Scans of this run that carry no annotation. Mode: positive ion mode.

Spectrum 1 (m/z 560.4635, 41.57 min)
20-100% at m/z 461.476,542.400,560.463,497.229,515.404.
5-20% at m/z 543.449,500.353,460.819,430.261,525.339.

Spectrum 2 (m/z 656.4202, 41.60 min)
20-100% at m/z 499.237,555.299.
5-20% at m/z 611.360,118.049,443.174.

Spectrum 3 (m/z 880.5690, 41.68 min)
20-100% at m/z 183.998,185.057,575.618.
5-20% at m/z 793.592,695.590,862.520,186.067.
0-5% at m/z 608.641,551.454,739.797.

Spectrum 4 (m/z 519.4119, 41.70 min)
20-100% at m/z 501.528,500.523,415.074.
5-20% at m/z 474.377,503.196,461.375,502.362,197.214,393.391,456.353.

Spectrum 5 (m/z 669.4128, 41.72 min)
20-100% at m/z 651.475,564.142,432.165,484.462,624.479,571.597,611.467,606.622,623.611,613.333.

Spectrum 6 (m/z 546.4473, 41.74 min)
20-100% at m/z 447.300,529.461,528.404.
5-20% at m/z 483.393,501.367,441.329.
0-5% at m/z 465.369,511.296,510.384,502.360.

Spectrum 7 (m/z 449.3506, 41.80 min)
20-100% at m/z 291.081,290.115,141.059,142.084,289.112,309.157,85.116,308.198.
5-20% at m/z 99.128,431.383.

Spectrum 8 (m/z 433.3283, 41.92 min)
20-100% at m/z 289.090,275.158,127.078,320.912,85.094,293.214,322.903,307.180,415.278,148.965.

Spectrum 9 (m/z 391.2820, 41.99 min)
20-100% at m/z 279.133,148.984,113.108.
5-20% at m/z 166.978,261.220,373.343.
0-5% at m/z 265.156,233.279,275.069,346.348.

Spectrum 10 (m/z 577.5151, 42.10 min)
20-100% at m/z 265.204,239.255,321.340,559.577.
5-20% at m/z 247.169,517.463,135.084,519.345,137.087,151.145.

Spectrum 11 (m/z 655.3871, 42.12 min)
20-100% at m/z 195.008,637.723,592.599,475.482,341.376,638.514,371.245,574.588,579.459,599.398.

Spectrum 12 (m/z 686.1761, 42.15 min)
20-100% at m/z 285.008,355.068,299.060,225.041,359.027,149.044,281.049,361.024,343.013,184.072.

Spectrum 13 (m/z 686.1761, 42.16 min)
20-100% at m/z 371.159,355.108.
5-20% at m/z 431.124,429.122,445.209,373.046,430.089.
0-5% at m/z 356.044,267.022,668.642.

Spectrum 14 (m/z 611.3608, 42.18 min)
20-100% at m/z 555.317,356.058,355.040.
5-20% at m/z 593.481,499.329,592.442,357.015.
0-5% at m/z 269.156,307.232,578.107.

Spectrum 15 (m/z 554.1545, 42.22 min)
20-100% at m/z 237.078,239.074,238.078.
0-5% at m/z 255.231,100.112,95.085,301.056,283.045,302.944,172.090.

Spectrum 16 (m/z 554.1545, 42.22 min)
20-100% at m/z 237.069,239.052,505.123,537.067,238.054.
5-20% at m/z 536.039.
0-5% at m/z 509.455,491.526,504.184,508.620.

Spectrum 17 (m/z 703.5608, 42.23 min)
20-100% at m/z 184.034,185.002.
5-20% at m/z 685.638,186.088.
0-5% at m/z 644.487,686.692,654.271,645.612.

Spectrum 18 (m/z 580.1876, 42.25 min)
20-100% at m/z 562.487,535.499,323.214,266.300,561.774,265.264,267.327,517.583.
5-20% at m/z 439.345,482.661.

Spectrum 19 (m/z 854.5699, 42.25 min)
20-100% at m/z 222.012,184.072,120.965.
5-20% at m/z 487.219,767.452,655.501,124.036.
0-5% at m/z 753.479,124.999,95.085.

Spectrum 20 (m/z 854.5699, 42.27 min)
20-100% at m/z 753.580,221.967,669.594,836.655,767.605,655.704,610.587.
5-20% at m/z 184.042,633.716,588.471.

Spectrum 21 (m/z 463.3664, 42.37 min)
20-100% at m/z 446.099,305.108,291.091,304.143,290.161,141.019,445.433,351.148,142.152,99.044.

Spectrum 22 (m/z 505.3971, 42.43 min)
20-100% at m/z 487.408,283.079,460.415,281.016,488.374,282.100,489.161,459.760.
5-20% at m/z 416.991,441.967.

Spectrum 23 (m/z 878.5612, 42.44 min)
20-100% at m/z 184.084,634.598.
5-20% at m/z 791.551,833.735.
0-5% at m/z 350.398,860.640,568.396,351.362,693.676,633.648.

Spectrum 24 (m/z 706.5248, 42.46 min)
20-100% at m/z 184.072,185.076.
5-20% at m/z 186.077,124.999.
0-5% at m/z 98.984.

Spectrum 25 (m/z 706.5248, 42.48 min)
20-100% at m/z 184.029,185.019.
5-20% at m/z 186.006.
0-5% at m/z 688.617.

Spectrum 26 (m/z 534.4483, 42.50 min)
20-100% at m/z 516.523,489.235,517.402.
5-20% at m/z 475.080,404.156,479.378,453.302,471.250,499.052,474.353.

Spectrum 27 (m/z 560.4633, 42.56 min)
20-100% at m/z 461.394,542.518,515.475.
5-20% at m/z 543.364,497.463,500.411,479.385,509.449.
0-5% at m/z 502.352,189.234.

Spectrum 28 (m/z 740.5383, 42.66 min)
20-100% at m/z 695.455.
5-20% at m/z 647.566,604.680,599.585,722.565.
0-5% at m/z 304.299,266.308,377.301,639.287,265.233.

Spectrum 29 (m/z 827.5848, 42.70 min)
20-100% at m/z 102.054,184.072.
5-20% at m/z 279.266,644.470.
0-5% at m/z 95.085,146.981,121.101,185.076,324.288,243.994.

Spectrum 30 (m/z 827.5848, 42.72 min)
20-100% at m/z 583.577,542.313,782.588,324.318.
5-20% at m/z 361.312,767.574,768.619,809.681,496.398.
0-5% at m/z 269.225.

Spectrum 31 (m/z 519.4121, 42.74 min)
20-100% at m/z 501.569,415.048,474.446.
5-20% at m/z 281.102,461.463,297.001,475.523,163.133,473.730,392.298.

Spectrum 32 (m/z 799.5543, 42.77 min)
20-100% at m/z 614.635,781.599,607.554,183.959,740.438,552.578,741.520.
5-20% at m/z 627.584,600.575,782.609.

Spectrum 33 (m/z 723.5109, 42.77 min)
20-100% at m/z 540.471,664.462.
5-20% at m/z 146.981,184.072.
0-5% at m/z 359.252,551.491,291.917,500.483,395.720,213.987.

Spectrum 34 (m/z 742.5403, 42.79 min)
20-100% at m/z 184.022,601.583,697.556,683.483.
5-20% at m/z 724.563,599.677,649.623,725.225,679.443,559.589.

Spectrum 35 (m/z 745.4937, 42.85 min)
20-100% at m/z 194.930,551.549,573.516.
5-20% at m/z 591.559,489.403.
0-5% at m/z 552.244,184.011,415.278,574.295,727.821.

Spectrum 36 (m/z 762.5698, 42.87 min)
20-100% at m/z 621.660,577.620,744.599,184.068,704.599.
5-20% at m/z 706.538,727.177,730.598,590.549,505.270.

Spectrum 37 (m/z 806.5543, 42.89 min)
20-100% at m/z 183.999,185.017.
5-20% at m/z 589.553,788.705.
0-5% at m/z 185.967,221.963,665.554,704.626,621.575,422.288.

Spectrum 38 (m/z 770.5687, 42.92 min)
20-100% at m/z 599.565,553.557,552.569.
5-20% at m/z 551.559.
0-5% at m/z 600.168,313.241,421.284,725.614,269.260,554.455.

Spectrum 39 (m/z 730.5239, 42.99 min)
20-100% at m/z 184.072,185.076.
5-20% at m/z 186.077.
0-5% at m/z 124.999.

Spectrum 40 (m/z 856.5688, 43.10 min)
20-100% at m/z 183.983,671.605,185.014.
5-20% at m/z 186.019,838.671.
0-5% at m/z 769.603,672.313,570.516,639.583,837.866.

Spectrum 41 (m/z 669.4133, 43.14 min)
20-100% at m/z 564.187,611.376,605.594,624.452,651.575,650.701,432.149,484.426,544.597,593.488.

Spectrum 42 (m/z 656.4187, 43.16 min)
20-100% at m/z 499.236,555.298.
5-20% at m/z 611.360.
0-5% at m/z 443.174.

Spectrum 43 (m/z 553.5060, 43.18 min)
20-100% at m/z 239.196,240.195.
5-20% at m/z 241.145,123.075,137.053,221.183,222.181,125.056,165.163,124.043.

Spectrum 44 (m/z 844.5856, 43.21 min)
20-100% at m/z 627.613.
5-20% at m/z 659.660,551.534,826.648,784.599,605.658,763.596.
0-5% at m/z 628.314,520.601,785.737.

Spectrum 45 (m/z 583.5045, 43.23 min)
20-100% at m/z 279.249,565.511,491.478,534.226.
5-20% at m/z 285.206,269.179,203.186,261.216,520.457,538.377.

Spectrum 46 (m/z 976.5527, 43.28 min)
20-100% at m/z 583.557,958.775.
5-20% at m/z 394.001,609.662,627.697,944.839,917.524,923.071,902.713,878.567.

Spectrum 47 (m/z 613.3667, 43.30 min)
20-100% at m/z 501.243,500.240.
5-20% at m/z 445.181,444.177,557.306,499.236.
0-5% at m/z 443.176,358.066,556.302,357.064.

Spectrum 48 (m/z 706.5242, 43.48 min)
20-100% at m/z 184.072,185.076.
5-20% at m/z 186.077.
0-5% at m/z 124.999.

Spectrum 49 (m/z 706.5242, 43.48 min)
20-100% at m/z 183.972,184.960.
5-20% at m/z 185.969.

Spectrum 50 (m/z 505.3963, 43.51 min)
20-100% at m/z 460.304,487.514,283.120,281.053,417.078,488.464,282.151,445.416,442.415.
5-20% at m/z 497.043.

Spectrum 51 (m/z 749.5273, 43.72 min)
20-100% at m/z 184.051,577.619,578.633,731.550,690.660.
5-20% at m/z 691.651,564.651,185.150,651.687,576.608.

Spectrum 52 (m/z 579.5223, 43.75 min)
20-100% at m/z 266.217,265.219,240.184,239.198,267.195,322.265,248.225.
5-20% at m/z 323.248,241.210,247.161.

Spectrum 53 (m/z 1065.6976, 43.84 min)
20-100% at m/z 1047.760,522.234,976.195,520.782.
5-20% at m/z 893.796,760.992,783.468,1006.026,946.498,1002.203.

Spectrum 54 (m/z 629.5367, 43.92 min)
20-100% at m/z 342.275,341.311,343.280.
5-20% at m/z 270.168,269.197.
0-5% at m/z 344.231,204.147,629.534,203.122,396.330.

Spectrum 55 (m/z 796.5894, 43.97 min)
20-100% at m/z 579.557,578.623,625.556.
5-20% at m/z 577.636.
0-5% at m/z 580.473,626.160,751.552,624.680.

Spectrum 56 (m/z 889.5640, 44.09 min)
20-100% at m/z 629.586,628.643,627.601.
5-20% at m/z 704.651,871.570,831.707.
0-5% at m/z 610.618,341.405,342.362,857.700.

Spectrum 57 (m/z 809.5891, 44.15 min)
20-100% at m/z 184.020,624.622,610.599,791.638,578.639,609.624,668.658.
5-20% at m/z 184.951,708.689,790.677.

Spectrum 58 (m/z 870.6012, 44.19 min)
20-100% at m/z 653.587,577.552,652.612,852.588.
5-20% at m/z 651.533,685.698,812.648,341.319,183.975,626.666.

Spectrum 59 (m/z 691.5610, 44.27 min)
20-100% at m/z 184.072,185.076.
5-20% at m/z 186.077.
0-5% at m/z 124.999,104.106.

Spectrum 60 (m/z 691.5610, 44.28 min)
20-100% at m/z 184.045,185.012.
5-20% at m/z 673.640,186.016.
0-5% at m/z 672.721,522.585,593.608.

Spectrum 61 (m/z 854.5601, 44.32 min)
20-100% at m/z 183.997.
5-20% at m/z 184.989,611.602,810.501.
0-5% at m/z 837.785,649.615,610.587,568.472,543.403,207.073.

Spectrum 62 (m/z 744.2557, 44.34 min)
20-100% at m/z 429.131,445.159,667.188,681.231,355.080.
5-20% at m/z 371.096,184.011,651.192,281.010,684.468.

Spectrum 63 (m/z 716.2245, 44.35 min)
20-100% at m/z 429.102,667.150,681.230,445.127,184.022,371.134,355.077.
5-20% at m/z 651.054,297.060,666.093.

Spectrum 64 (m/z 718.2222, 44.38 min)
20-100% at m/z 669.163,431.126,683.180,429.073,447.166,184.013,430.127.
5-20% at m/z 357.144,373.162,445.213.

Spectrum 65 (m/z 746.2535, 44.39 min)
20-100% at m/z 575.635,431.077,669.208,683.296,429.129,184.003,447.118,430.102,728.586,357.031.

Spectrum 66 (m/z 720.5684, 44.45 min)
20-100% at m/z 184.029,702.596.
5-20% at m/z 184.982.
0-5% at m/z 685.279,671.314,431.170,661.591,373.101,433.120,657.612.

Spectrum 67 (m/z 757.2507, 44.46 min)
20-100% at m/z 184.015,503.171,280.970,429.136.
5-20% at m/z 740.585,355.081,186.076,341.056,185.041,617.622.

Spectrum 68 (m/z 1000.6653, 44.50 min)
20-100% at m/z 982.756,829.010,940.975,964.636,968.770.
5-20% at m/z 914.753,754.439,854.773,651.701,880.092.

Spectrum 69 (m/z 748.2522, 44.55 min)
20-100% at m/z 431.120,685.256,433.167,184.040,432.170,671.313,496.395,373.182,447.122,670.638.

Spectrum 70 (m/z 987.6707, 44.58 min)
20-100% at m/z 624.439,799.550,783.585.
5-20% at m/z 767.625,743.543,787.608,564.423,628.603,219.155,828.568.

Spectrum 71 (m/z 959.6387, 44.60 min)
20-100% at m/z 654.639,941.589,699.609,653.807.
5-20% at m/z 942.916,924.261,729.623,681.735,928.929,927.737.

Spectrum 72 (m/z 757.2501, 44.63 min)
20-100% at m/z 184.072,185.076.
5-20% at m/z 186.076.
0-5% at m/z 513.703,291.928,280.993,441.149,356.415,388.192,179.817.

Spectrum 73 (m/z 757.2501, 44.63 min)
20-100% at m/z 184.045,185.047.
5-20% at m/z 186.091,697.746,698.625,739.636,696.728.
0-5% at m/z 659.584,676.611,573.745.

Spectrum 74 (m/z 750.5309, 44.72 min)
20-100% at m/z 392.231,732.530,691.579,687.419,609.511,364.272,673.253,183.961,433.128,359.260.

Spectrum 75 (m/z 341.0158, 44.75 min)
20-100% at m/z 324.941,285.263,325.967,267.332.
5-20% at m/z 109.097,323.345,137.107,123.145,295.291,322.238.

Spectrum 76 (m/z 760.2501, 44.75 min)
20-100% at m/z 184.047,619.596,575.606,588.450.
5-20% at m/z 742.582,505.206,700.475,280.999,431.094,504.333.

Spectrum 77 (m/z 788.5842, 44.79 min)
20-100% at m/z 603.600,647.574.
5-20% at m/z 730.668,770.628,184.019.
0-5% at m/z 575.513,616.594,732.506,728.695,185.060.

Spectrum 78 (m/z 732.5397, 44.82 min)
20-100% at m/z 184.029,185.025.
5-20% at m/z 186.032.
0-5% at m/z 496.508,495.456.

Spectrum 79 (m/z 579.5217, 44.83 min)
20-100% at m/z 266.214,265.207,240.289,239.151,267.188,505.513.
5-20% at m/z 322.271,248.244,247.237,241.244.

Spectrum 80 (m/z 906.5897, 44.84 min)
20-100% at m/z 848.784,601.644,888.666,429.171,355.114.
5-20% at m/z 627.731,653.811,889.765,874.459,651.580.

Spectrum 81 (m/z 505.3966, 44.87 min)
20-100% at m/z 460.270,487.408,488.344,283.113,417.195,281.072.
5-20% at m/z 497.308,442.435,489.204,469.392.

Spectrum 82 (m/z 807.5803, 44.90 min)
20-100% at m/z 184.028,185.001.
5-20% at m/z 789.715,788.721,186.035,577.606,525.313,231.084,622.626,748.627.

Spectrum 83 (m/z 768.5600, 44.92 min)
20-100% at m/z 551.585.
5-20% at m/z 627.603,709.504,184.031.
0-5% at m/z 750.650,552.400,705.643,751.597,583.589,687.673.

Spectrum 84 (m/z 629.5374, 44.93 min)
20-100% at m/z 342.294,341.291,343.293.
5-20% at m/z 270.182,269.203.
0-5% at m/z 344.233,203.131,204.198,396.359,271.241.

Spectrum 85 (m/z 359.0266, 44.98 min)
20-100% at m/z 341.233,314.246,313.385,340.304.
5-20% at m/z 342.203,296.244,295.241,271.119,269.035,270.095.

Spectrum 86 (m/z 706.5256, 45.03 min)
20-100% at m/z 184.072,185.076.
5-20% at m/z 186.077,124.999.
0-5% at m/z 104.106.

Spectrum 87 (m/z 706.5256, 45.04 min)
20-100% at m/z 184.012,185.006.
5-20% at m/z 186.030.
0-5% at m/z 688.565,661.632.

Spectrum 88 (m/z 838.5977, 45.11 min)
20-100% at m/z 653.645.
5-20% at m/z 652.729,568.401,697.608,651.655.
0-5% at m/z 780.664,806.686,654.526,820.750,740.752.

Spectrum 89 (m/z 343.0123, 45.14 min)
20-100% at m/z 327.109,328.061,326.012,325.248,297.315.
5-20% at m/z 298.311,240.262,299.232,243.134,324.295.

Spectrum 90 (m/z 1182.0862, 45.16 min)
20-100% at m/z 1165.107,701.071,601.119,673.218,573.105,1164.089.
5-20% at m/z 1165.937.
0-5% at m/z 702.218,1134.191,1150.178.

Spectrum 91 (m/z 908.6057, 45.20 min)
20-100% at m/z 603.531,184.072,286.988.
5-20% at m/z 262.049,123.112,341.307,671.228,95.086,109.101,407.036.

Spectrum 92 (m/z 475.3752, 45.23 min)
20-100% at m/z 149.022.
5-20% at m/z 155.009,136.999.
0-5% at m/z 98.983,109.101,343.002,339.285,136.123,220.189,154.165.

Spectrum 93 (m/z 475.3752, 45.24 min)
20-100% at m/z 289.139,303.128,141.080,317.076,307.166,155.059,99.103,169.132,85.112,335.201.

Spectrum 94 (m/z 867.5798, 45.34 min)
20-100% at m/z 849.556,604.675,607.606,623.593,682.787,808.652,809.675,850.785.
5-20% at m/z 804.644,807.215.

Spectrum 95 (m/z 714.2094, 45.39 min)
20-100% at m/z 371.067,655.460,355.048.
5-20% at m/z 696.657,531.534,695.763,184.015,373.072,616.611.
0-5% at m/z 654.501.

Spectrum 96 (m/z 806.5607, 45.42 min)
20-100% at m/z 184.037,418.290,788.675,389.334.
5-20% at m/z 184.956.
0-5% at m/z 621.661,390.365,611.626,492.470,418.925.

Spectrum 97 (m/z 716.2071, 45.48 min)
20-100% at m/z 183.991,547.575,429.177.
5-20% at m/z 371.143,373.032,667.311,357.084,355.146,698.655,656.555.

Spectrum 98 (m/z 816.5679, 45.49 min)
20-100% at m/z 631.614,647.566.
5-20% at m/z 798.705,184.005,629.688,599.638,630.632,546.370,799.708,797.950.

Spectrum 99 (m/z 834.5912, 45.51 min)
20-100% at m/z 649.603,184.021.
5-20% at m/z 747.585,627.678,752.622,736.652,208.001,577.588,185.046,816.706.

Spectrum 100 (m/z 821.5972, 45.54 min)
20-100% at m/z 577.589,604.604.
5-20% at m/z 649.609,603.621.
0-5% at m/z 578.362,776.496,436.329,803.701,627.655,605.581.

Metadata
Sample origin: Mus musculus
Instrument: LTQ Orbitrap Velos Pro
This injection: material: lung; method: lipidomics LC-MS/MS positive mode, LTQ Orbitrap Velos Pro; time: 7 days
Title: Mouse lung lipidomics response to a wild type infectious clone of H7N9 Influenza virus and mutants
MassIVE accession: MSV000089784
